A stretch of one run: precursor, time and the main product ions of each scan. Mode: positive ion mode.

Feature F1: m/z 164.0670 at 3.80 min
#Ion m/z | norm. int.
100.0246 | 100
141.0247 | 50
118.0349 | 21
82.0142 | 15
123.0402 | 13
140.9825 | 13
117.9664 | 7
56.9655 | 4

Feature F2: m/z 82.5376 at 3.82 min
#Ion m/z | norm. int.
55.0549 | 100
56.9655 | 32
71.0297 | 22
56.9070 | 11

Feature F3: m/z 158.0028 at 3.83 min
#Ion m/z | norm. int.
125.0025 | 100
97.0079 | 70
106.9921 | 60
78.9975 | 22
148.0183 | 9
130.0080 | 9
120.0236 | 7
56.9655 | 5

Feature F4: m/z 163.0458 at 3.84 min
#Ion m/z | norm. int.
140.0297 | 100
139.9821 | 63
163.0457 | 51
116.9663 | 36
80.9456 | 21
84.9602 | 9
138.0342 | 8
122.0192 | 8
98.9556 | 6
105.0339 | 4

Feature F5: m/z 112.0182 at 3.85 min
#Ion m/z | norm. int.
89.0023 | 100
77.0133 | 91
98.0075 | 63
56.9655 | 61
86.0184 | 44
68.0082 | 32
61.0403 | 30
95.0242 | 6
88.0042 | 6
96.8812 | 5

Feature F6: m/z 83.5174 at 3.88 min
#Ion m/z | norm. int.
56.0502 | 100
55.0550 | 24
60.9581 | 15
80.0873 | 13

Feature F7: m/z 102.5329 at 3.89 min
#Ion m/z | norm. int.
56.9655 | 100
79.0183 | 42
88.0235 | 18
70.0131 | 11

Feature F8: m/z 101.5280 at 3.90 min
#Ion m/z | norm. int.
56.9655 | 100
79.0183 | 54
70.0131 | 18
88.0235 | 16

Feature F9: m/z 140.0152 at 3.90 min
#Ion m/z | norm. int.
74.0970 | 100
56.9655 | 28
116.9650 | 12
114.0892 | 10
116.9724 | 8

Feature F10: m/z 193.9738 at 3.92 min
#Ion m/z | norm. int.
135.0440 | 100
58.0658 | 24
107.0494 | 18

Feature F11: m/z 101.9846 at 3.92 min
#Ion m/z | norm. int.
56.9655 | 100
79.0184 | 49
88.0235 | 27
70.0131 | 15

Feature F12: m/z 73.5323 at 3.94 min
#Ion m/z | norm. int.
56.0501 | 100
57.0342 | 24
64.0901 | 6
61.2743 | 6
66.3839 | 6
58.1939 | 6

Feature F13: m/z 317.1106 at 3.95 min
#Ion m/z | norm. int.
317.1097 | 100
259.9070 | 19
84.9602 | 17
245.9118 | 8
268.9126 | 7
254.9150 | 6
232.9268 | 6
226.9195 | 6
314.8811 | 5
270.9132 | 4
304.2756 | 4
155.0004 | 4
56.9654 | 4

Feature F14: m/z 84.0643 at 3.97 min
#Ion m/z | norm. int.
56.0502 | 100

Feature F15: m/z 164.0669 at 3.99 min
#Ion m/z | norm. int.
100.0246 | 100
141.0247 | 37
118.0349 | 20
82.0142 | 18
123.0408 | 14
140.9821 | 13
140.0296 | 8

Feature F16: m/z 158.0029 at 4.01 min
#Ion m/z | norm. int.
125.0025 | 100
97.0079 | 71
106.9921 | 60
78.9975 | 26
148.0184 | 11
130.0079 | 9
120.0239 | 6
56.9654 | 5
158.0025 | 5

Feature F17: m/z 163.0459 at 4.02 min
#Ion m/z | norm. int.
140.0297 | 100
139.9821 | 51
163.0457 | 48
116.9663 | 26
80.9455 | 15
122.0193 | 7
138.0341 | 7
84.9601 | 7

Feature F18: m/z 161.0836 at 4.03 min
#Ion m/z | norm. int.
138.0340 | 100
56.9655 | 34
137.9869 | 32
84.9600 | 24
113.9639 | 15
114.9710 | 14
60.9582 | 8
78.9500 | 6
105.0705 | 6
120.0237 | 5
97.9918 | 5
161.0826 | 5
69.0703 | 4
88.9527 | 4
86.0537 | 4

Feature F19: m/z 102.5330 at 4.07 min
#Ion m/z | norm. int.
56.9655 | 100
79.0184 | 40
88.0235 | 22
70.0131 | 11

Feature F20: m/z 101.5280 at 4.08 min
#Ion m/z | norm. int.
56.9655 | 100
79.0183 | 54
70.0131 | 19
88.0235 | 16

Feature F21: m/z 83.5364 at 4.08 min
#Ion m/z | norm. int.
56.0502 | 100
72.4023 | 17
55.0550 | 16
59.7119 | 16

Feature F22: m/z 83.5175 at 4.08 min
#Ion m/z | norm. int.
56.0503 | 100
55.0550 | 25
58.1666 | 12
75.7031 | 12
69.1701 | 11

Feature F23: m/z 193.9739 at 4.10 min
#Ion m/z | norm. int.
135.0440 | 100
58.0658 | 27
107.0494 | 17

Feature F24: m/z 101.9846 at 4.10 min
#Ion m/z | norm. int.
56.9655 | 100
79.0184 | 52
88.0236 | 25
70.0131 | 13

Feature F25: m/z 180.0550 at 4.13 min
#Ion m/z | norm. int.
56.9655 | 100
97.9916 | 29
174.9847 | 19
116.0020 | 14
54.0345 | 6

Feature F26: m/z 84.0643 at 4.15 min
#Ion m/z | norm. int.
56.0502 | 100

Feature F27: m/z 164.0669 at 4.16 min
#Ion m/z | norm. int.
100.0246 | 100
141.0247 | 41
118.0349 | 27
82.0141 | 19
123.0400 | 14
140.9822 | 9
140.0298 | 8
141.0500 | 6
117.9661 | 6

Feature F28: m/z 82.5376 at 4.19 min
#Ion m/z | norm. int.
55.0549 | 100
56.9655 | 96
71.0297 | 17

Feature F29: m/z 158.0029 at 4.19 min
#Ion m/z | norm. int.
125.0025 | 100
97.0079 | 67
106.9921 | 57
78.9975 | 22
148.0184 | 11
130.0078 | 9
56.9654 | 6
120.0238 | 5

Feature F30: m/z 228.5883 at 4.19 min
#Ion m/z | norm. int.
208.0747 | 100
135.0803 | 36
180.0617 | 33
171.0563 | 26
56.9655 | 25
217.0800 | 16
107.0492 | 9
131.0015 | 9
165.0565 | 9
193.0693 | 9
199.0700 | 9
184.0639 | 8
174.0624 | 6
152.0487 | 6
225.0424 | 5
112.9911 | 5
161.0540 | 4
149.0117 | 4

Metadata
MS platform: Q Exactive Plus
Method: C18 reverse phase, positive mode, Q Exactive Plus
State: OK
Extract: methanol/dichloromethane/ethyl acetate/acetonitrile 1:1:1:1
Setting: city: Binger
Material: backyard soil
Project: Universtiy of Oklahoma USA soils 2019
MassIVE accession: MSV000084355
